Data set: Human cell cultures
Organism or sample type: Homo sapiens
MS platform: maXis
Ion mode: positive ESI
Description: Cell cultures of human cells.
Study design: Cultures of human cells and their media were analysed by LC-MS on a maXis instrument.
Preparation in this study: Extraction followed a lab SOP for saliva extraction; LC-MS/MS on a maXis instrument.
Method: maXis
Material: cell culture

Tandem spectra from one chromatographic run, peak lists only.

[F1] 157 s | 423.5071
# big peaks (> 33 %)
160.0437
# mid-size peaks (8–33 %)
114.0384; 162.0414; 168.0793; 176.0925; 417.4937; 417.5052; 417.8367; 423.5036
# small peaks (≤ 8 %)
98.0605; 99.0422; 110.0590; 115.0411; 116.0334; 121.0322; 151.0545; 157.0679; 158.0851; 174.0619; 177.0965; 193.0741; 202.0703; 209.1128; 217.0614; 235.0757; 248.1040; 277.1183; 286.1235; 320.1343; 335.1102; 338.1544; 350.1573; 386.6602; 407.1898; 418.1404; 421.1789

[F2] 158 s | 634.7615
# big peaks (> 33 %)
625.7553; 626.2510; 626.7576
# mid-size peaks (8–33 %)
104.0599; 168.0787; 176.0896; 187.1073; 210.1025; 217.0961; 220.9807; 230.1015; 263.1543; 285.1405; 301.1490; 310.7927; 333.2097; 378.1753; 435.8017; 436.0661; 438.2067; 466.2304; 467.6801; 536.1387; 546.7248; 553.0928; 553.2773; 583.2032; 599.3845; 603.3517; 613.2694; 627.2402
# small peaks (≤ 8 %)
309.0060; 380.8140; 412.1297; 413.1642; 554.2583

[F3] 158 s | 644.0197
# big peaks (> 33 %)
130.0679; 622.8818; 644.0199
# mid-size peaks (8–33 %)
158.0066; 204.1094; 213.0899; 252.1083; 263.1559; 307.0128; 374.1039; 407.2583; 411.9687; 452.1733; 515.2146; 530.8277; 559.7865; 569.3242; 612.2418; 641.7222
# small peaks (≤ 8 %)
160.0409; 287.0081; 358.9108

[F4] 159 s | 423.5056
# big peaks (> 33 %)
160.0427; 176.0927
# mid-size peaks (8–33 %)
87.0642; 114.0410; 158.0826; 161.0493; 186.0844; 192.1179; 221.1208; 227.1509; 239.1197; 263.1423; 310.1270; 379.1457; 417.4866; 417.8234
# small peaks (≤ 8 %)
110.0638; 122.0661; 128.0542; 151.0501; 162.0270; 168.0717; 182.0870; 205.0735; 208.9668; 217.0636; 217.0936; 228.1127; 231.1938; 274.1288; 361.1535; 369.2006; 395.8949; 404.1366; 404.9951; 407.1906

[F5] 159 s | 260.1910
# big peaks (> 33 %)
131.0730; 207.1092; 219.9924
# mid-size peaks (8–33 %)
258.2572

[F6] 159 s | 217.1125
# big peaks (> 33 %)
217.1090
# mid-size peaks (8–33 %)
111.0512; 173.0733; 181.1370; 199.0715

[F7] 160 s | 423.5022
# big peaks (> 33 %)
160.0436; 176.0910; 417.4991; 418.1736; 423.5008
# mid-size peaks (8–33 %)
100.0485; 137.0567; 151.0511; 156.0080; 158.0862; 164.9155; 177.0933; 183.0433; 186.0894; 194.0790; 202.0305; 206.0841; 218.0967; 287.0114; 307.0173; 310.1249; 316.9251; 322.1439; 338.1415; 374.9599; 377.2400; 378.1735; 391.0002; 392.1832; 400.9757; 404.9502; 417.8355; 421.1757; 421.3846

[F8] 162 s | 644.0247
# big peaks (> 33 %)
627.2377; 644.0181
# mid-size peaks (8–33 %)
168.1123; 173.0915; 176.0917; 201.1163; 211.0802; 256.0986; 285.9472; 298.1040; 368.2334; 378.0932; 414.9366; 415.1772; 415.9613; 445.2192; 476.8997; 486.1339; 487.2672; 500.6578; 538.3505; 543.8220; 574.3316; 598.2491; 617.8261; 626.8004; 634.2291; 639.9716
# small peaks (≤ 8 %)
453.0624; 625.7491

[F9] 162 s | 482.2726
# big peaks (> 33 %)
110.0740; 147.0688; 148.0770; 244.0760; 249.1467; 253.0890; 263.1536; 285.0055; 287.1661; 289.0183; 291.1555; 318.8465; 321.0432; 322.1443; 335.1021; 363.8052; 367.1303; 381.0711; 395.0099; 424.9027; 446.2063; 473.1851

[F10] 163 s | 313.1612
# big peaks (> 33 %)
120.0840; 160.0398; 166.0849; 176.0934; 246.1223; 263.1432; 313.1583
# mid-size peaks (8–33 %)
91.0605; 96.0851; 100.0526; 101.0252; 111.0692; 114.0395; 158.0838; 161.0159; 167.0670; 184.0687; 198.0982; 217.9267; 220.0433; 266.0989; 277.1507; 279.2006; 286.1233
# small peaks (≤ 8 %)
183.1011; 218.7439

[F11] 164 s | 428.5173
# big peaks (> 33 %)
160.0430; 417.4982
# mid-size peaks (8–33 %)
86.0587; 96.0462; 97.0269; 98.0664; 100.0501; 114.0430; 138.0552; 156.0157; 162.0378; 168.0954; 176.0961; 186.0843; 187.0854; 203.1162; 204.1026; 217.0558; 221.1229; 223.0559; 255.1184; 287.1161; 292.9517; 358.8125; 378.1765; 396.1863; 410.0848; 410.6843; 417.8665; 418.1584; 421.1717; 422.1761
# small peaks (≤ 8 %)
99.0450; 177.0894; 418.1862

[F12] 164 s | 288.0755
# big peaks (> 33 %)
114.0362; 160.0469; 176.0746; 241.0368
# mid-size peaks (8–33 %)
91.0520; 95.0883; 101.0607; 122.0369; 128.0231; 131.9878; 141.1027; 151.9841; 162.0431; 177.0280; 182.0490; 200.0374; 208.0475; 209.1104; 217.0647; 222.0464; 225.0180; 230.0786; 231.9678; 239.9860; 243.0312
# small peaks (≤ 8 %)
136.0251; 173.1311; 185.0672

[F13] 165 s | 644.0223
# big peaks (> 33 %)
644.0147
# mid-size peaks (8–33 %)
151.0529; 159.0754; 161.0683; 176.0882; 187.1052; 263.1420; 267.1094; 278.0050; 334.1445; 396.1964; 438.2028; 450.1969; 480.1603; 500.9329; 546.8728; 582.2686; 610.1684; 613.4876; 626.2365; 641.0218; 641.7551
# small peaks (≤ 8 %)
202.1138; 397.1892; 400.8690; 418.5005; 444.2254; 547.1210; 566.8586; 596.2360; 613.2769; 639.6488

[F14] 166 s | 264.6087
# big peaks (> 33 %)
160.0443; 176.0936
# mid-size peaks (8–33 %)
91.0546; 140.0717; 154.0303; 158.0802; 181.0876; 194.1012; 215.1015; 217.0646; 220.0428; 256.0979
# small peaks (≤ 8 %)
98.0651; 109.0279; 113.0814; 114.0405; 116.0324; 116.0679; 122.0573; 133.0287; 138.0475; 148.0689; 161.0436; 163.0449; 176.0662; 180.0892; 200.0403; 202.0388; 218.0436; 221.9996; 231.1300; 233.1225; 234.1048; 242.0948; 247.1596; 258.1134

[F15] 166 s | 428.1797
# big peaks (> 33 %)
101.0593; 107.0574; 151.0897; 158.0844; 160.0477; 162.0384; 175.1181; 201.1009; 264.1412; 285.1855; 329.1381; 355.1657; 367.1907; 393.0017; 404.9058; 426.1982
# mid-size peaks (8–33 %)
156.1047; 253.7527; 274.1285; 344.0323; 360.1017; 395.0882; 410.0403; 417.4874; 417.8257
# small peaks (≤ 8 %)
420.3764

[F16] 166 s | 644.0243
# big peaks (> 33 %)
174.9870; 197.1270; 282.1321; 381.9850; 387.8720; 440.7496; 527.1976; 548.8250; 549.7746; 601.0640; 603.3063; 604.8088; 610.7756; 625.7090; 626.9498; 629.2665; 634.3556; 641.9540
# mid-size peaks (8–33 %)
566.0443; 614.9166

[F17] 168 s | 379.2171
# big peaks (> 33 %)
124.1216; 184.1764; 216.1277; 242.8804; 250.1496; 274.1212; 282.8716; 361.1858; 376.4169; 379.2122
# mid-size peaks (8–33 %)
186.0852; 229.9191; 239.1508; 252.9316; 260.1170
# small peaks (≤ 8 %)
167.1393

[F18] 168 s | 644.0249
# big peaks (> 33 %)
87.1010; 129.0573; 179.0930; 220.1099; 226.9164; 249.1153; 267.1057; 290.1517; 294.9409; 297.9250; 303.1178; 345.0505; 378.1827; 389.8824; 412.9158; 433.2168; 453.1795; 540.2424; 545.8538; 576.7689; 625.7547; 638.3410; 641.9548
# mid-size peaks (8–33 %)
159.0598; 302.0152; 302.8140; 549.4991; 564.6655; 627.8977

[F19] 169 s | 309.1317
# big peaks (> 33 %)
174.0573
# mid-size peaks (8–33 %)
128.0541; 146.0598; 175.0630; 176.0544; 177.1042; 263.1206; 292.0964
# small peaks (≤ 8 %)
100.0396; 104.0599; 113.1081; 129.0549; 131.0667; 136.0798; 137.0788; 147.0677; 154.9776; 159.0908; 162.0854; 166.0377; 178.0958; 178.1075; 189.9709; 191.0852; 192.0401; 194.0618; 205.1277; 218.1136; 230.1449; 264.1270; 265.0583; 271.1252; 292.2235; 298.0015

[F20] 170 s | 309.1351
# big peaks (> 33 %)
128.0534; 174.0606
# mid-size peaks (8–33 %)
100.0401; 136.0784; 175.0621; 177.1027; 263.1214
# small peaks (≤ 8 %)
91.0571; 104.0546; 111.0898; 129.0582; 146.0661; 164.0540; 264.1292; 292.1041

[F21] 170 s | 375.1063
# big peaks (> 33 %)
116.0701; 253.1279; 331.1067
# mid-size peaks (8–33 %)
177.1000; 254.1383; 293.0685; 332.1093
# small peaks (≤ 8 %)
192.0327; 210.0446; 217.0947; 231.0973; 239.0898; 240.0666; 243.0930; 254.1050; 273.0500; 291.0576; 311.1224; 333.1096

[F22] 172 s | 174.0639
# big peaks (> 33 %)
100.0398; 102.0385; 128.0537; 146.0633
# mid-size peaks (8–33 %)
114.0380; 129.1680

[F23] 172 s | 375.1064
# big peaks (> 33 %)
116.0702; 253.1280; 331.1097
# mid-size peaks (8–33 %)
107.0731; 192.0324; 210.0443; 231.1092; 231.1506; 293.0653; 295.0593; 332.1123
# small peaks (≤ 8 %)
128.0562; 162.0961; 186.0956; 199.0794; 200.0879; 211.0390; 232.1171; 254.1315; 259.1037; 265.1313; 269.0500; 273.0521; 288.1105; 291.0496; 305.1199; 310.1239; 328.0269; 328.2414; 333.0624; 368.0872

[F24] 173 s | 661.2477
# big peaks (> 33 %)
309.1263; 353.1169
# mid-size peaks (8–33 %)
174.0582; 310.1313; 354.1197
# small peaks (≤ 8 %)
160.0449; 175.0595; 177.1024; 263.1216; 311.1260; 355.1183

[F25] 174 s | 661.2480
# big peaks (> 33 %)
309.1265; 353.1170
# mid-size peaks (8–33 %)
160.0434; 174.0586; 310.1305
# small peaks (≤ 8 %)
128.0518; 177.1022; 263.1195; 311.1251; 354.1157

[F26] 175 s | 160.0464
# big peaks (> 33 %)
114.0380; 160.0434
# mid-size peaks (8–33 %)
99.0826
# small peaks (≤ 8 %)
115.0409

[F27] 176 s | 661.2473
# big peaks (> 33 %)
309.1279; 353.1186
# mid-size peaks (8–33 %)
160.0448; 174.0586; 310.1288
# small peaks (≤ 8 %)
177.1048; 217.0681; 263.1208; 311.1240; 354.1220; 355.1212

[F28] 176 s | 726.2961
# big peaks (> 33 %)
353.1184
# mid-size peaks (8–33 %)
160.0438; 174.0585; 253.1315; 309.1246; 331.1097; 354.1178; 374.1699; 375.1018
# small peaks (≤ 8 %)
116.0720; 172.0468; 175.0581; 211.0493; 263.1189; 297.9581; 310.1271; 332.1119; 335.1096; 353.0736; 355.1184; 376.1091

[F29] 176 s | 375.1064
# big peaks (> 33 %)
116.0740; 253.1372; 331.1110
# mid-size peaks (8–33 %)
120.0660; 120.0834; 160.0435; 231.1207; 232.1527; 254.1405; 255.0612; 330.0963; 332.1164
# small peaks (≤ 8 %)
135.0955; 186.0892; 187.0894; 196.0275; 216.7852; 231.9998; 257.0866; 267.1104; 291.0720; 295.0616; 310.1278; 332.6813

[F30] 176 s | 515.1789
# big peaks (> 33 %)
160.0427; 161.0436; 194.0803; 217.0655; 335.1006; 338.1191; 497.1628; 498.1600; 515.1716
# mid-size peaks (8–33 %)
170.0879; 174.0543; 177.0686; 202.0328; 203.0568; 203.0888; 218.0724; 220.0407; 220.0839; 221.0619; 237.1313; 242.0293; 262.0920; 301.1146; 302.1312; 309.1208; 318.0983; 320.1074; 338.6997; 354.1409; 365.1157; 368.1320; 377.0877; 425.0941; 426.9779; 448.0521; 499.1322

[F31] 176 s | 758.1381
# big peaks (> 33 %)
113.1157; 160.0406; 174.0605; 230.1387; 231.1514; 284.0752; 289.0352; 291.0223; 305.1028; 309.1211; 309.1499; 310.0408; 327.2241; 353.1181; 354.1290; 363.0444; 365.0427; 470.1319; 590.1647; 596.1570; 597.1550; 605.1258; 636.1541; 637.1576; 670.1589; 671.1783
# mid-size peaks (8–33 %)
193.9736; 238.0016; 288.0451; 290.0324; 307.0490; 310.1229; 546.1716; 663.6898; 714.1315; 716.1454

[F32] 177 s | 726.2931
# big peaks (> 33 %)
309.1281; 353.1161; 375.0988
# mid-size peaks (8–33 %)
160.0428; 174.0610; 253.1341; 263.1204; 331.1081; 354.1204; 355.1205; 376.1068
# small peaks (≤ 8 %)
114.0427; 157.0895; 177.1040; 198.1210; 199.0780; 210.0399; 217.0797; 254.1371; 257.0926; 264.1248; 310.1273; 310.1477; 327.1161; 333.1072; 335.1010; 349.1010; 353.0708; 359.1489; 367.2630; 374.1728; 376.2797; 425.0952; 540.0046; 650.0969; 724.4055

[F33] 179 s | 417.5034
# big peaks (> 33 %)
160.0441; 263.1476
# mid-size peaks (8–33 %)
87.0310; 91.0566; 114.0425; 136.0774; 140.0710; 161.0472; 162.0436; 176.0709; 176.0969; 186.0851; 217.0674; 220.0432; 221.1218; 222.1258; 228.1125; 246.1210; 317.0956; 335.1139; 371.6549; 407.1881; 417.4993
# small peaks (≤ 8 %)
110.0360; 168.0791; 199.0858; 203.1077; 204.0928; 204.1183; 245.1355; 247.1230; 269.0955; 322.1410; 370.1650; 379.1646; 390.1648

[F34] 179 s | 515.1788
# big peaks (> 33 %)
160.0452; 176.0717; 194.0895; 220.0475; 263.1487; 335.1095; 338.1235; 497.1623
# mid-size peaks (8–33 %)
91.0514; 109.0314; 127.0342; 146.0574; 160.0037; 171.0652; 174.0591; 202.0734; 215.0955; 217.0627; 229.0638; 230.1375; 247.0775; 248.0935; 260.0799; 271.0914; 287.1269; 294.0695; 315.1424; 333.0808; 334.1007; 336.1094; 353.1107; 368.1279; 421.1960; 479.1270; 482.1327; 498.1636

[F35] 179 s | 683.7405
# big peaks (> 33 %)
263.1496; 309.1207; 438.2059; 625.7451; 626.2424
# mid-size peaks (8–33 %)
158.0850; 186.0901; 206.0799; 217.0649; 217.1002; 230.0827; 245.1389; 253.1296; 257.1310; 266.1076; 285.6894; 331.1143; 335.1111; 391.1555; 396.1837; 407.1890; 408.2070; 426.1311; 442.2410; 524.1680; 546.7153; 582.2500; 597.2611; 599.2420; 600.2436; 626.7435; 627.2449; 634.7527; 635.2487; 635.7531; 673.2766

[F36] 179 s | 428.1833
# big peaks (> 33 %)
160.0453; 246.1170; 263.1460
# mid-size peaks (8–33 %)
91.0618; 98.0625; 101.0591; 112.0732; 114.0382; 115.0434; 162.0466; 176.1021; 186.0903; 203.0905; 204.0922; 211.0768; 217.0619; 218.0722; 220.0421; 221.1298; 222.1345; 228.1125; 244.0774; 245.1399; 264.1423; 286.1129; 290.1159; 299.1150; 328.1358; 348.0389; 364.8173; 387.1652; 404.4892; 415.6839; 416.8284; 417.8560; 418.1558

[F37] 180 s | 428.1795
# big peaks (> 33 %)
114.0395; 160.0421; 186.0893; 217.0620; 246.1207; 263.1444
# mid-size peaks (8–33 %)
91.0565; 115.0410; 128.0509; 140.0673; 148.0617; 158.0822; 161.0468; 162.0414; 176.0926; 179.1035; 203.1078; 204.1007; 220.0426; 221.1304; 229.0987; 245.1391; 264.1455; 284.1140; 299.1254; 302.1201; 335.1065; 351.1609; 352.1613; 384.1306; 390.1573; 396.1796; 398.1574; 421.1801; 422.1875; 428.1737

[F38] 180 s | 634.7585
# big peaks (> 33 %)
158.0809; 217.0645; 263.1445; 353.1133; 438.2082; 625.7369; 626.2449; 626.7469; 627.2407
# mid-size peaks (8–33 %)
115.0830; 129.1042; 160.0437; 176.0983; 192.0437; 218.0844; 220.0496; 238.1177; 246.1214; 248.0848; 263.9409; 280.1758; 286.1187; 331.2588; 335.1088; 337.1016; 352.1712; 396.3350; 404.1444; 417.1210; 546.2873; 553.0475; 564.2586; 582.2491; 591.9604; 597.2458; 616.7403

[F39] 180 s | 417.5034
# big peaks (> 33 %)
160.0411; 246.1236
# mid-size peaks (8–33 %)
112.0731; 114.0383; 126.0583; 149.0206; 158.0881; 182.0742; 186.0950; 200.0876; 201.0856; 202.0405; 203.1025; 217.0886; 218.0650; 218.1053; 220.0456; 221.0420; 221.1210; 221.1382; 263.1499; 264.1512; 285.1422; 323.0440; 335.0946; 344.1356; 372.6577; 396.2148
# small peaks (≤ 8 %)
102.0674; 122.0662; 217.0648; 258.1376; 332.9164; 336.1211; 344.1152

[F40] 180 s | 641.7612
# big peaks (> 33 %)
160.0409; 186.0893; 221.1250; 246.1221; 263.1467; 309.1286; 597.2424; 625.7383; 626.2388; 626.7319; 641.7526
# mid-size peaks (8–33 %)
140.0732; 158.0588; 158.0822; 172.0474; 195.0772; 210.1072; 217.0629; 220.0905; 228.1098; 239.1172; 240.0894; 245.1345; 246.9151; 264.1494; 288.0843; 303.1416; 351.1533; 353.1143; 395.1416; 406.9583; 438.2129; 439.2154; 448.1891; 572.2115; 598.2451
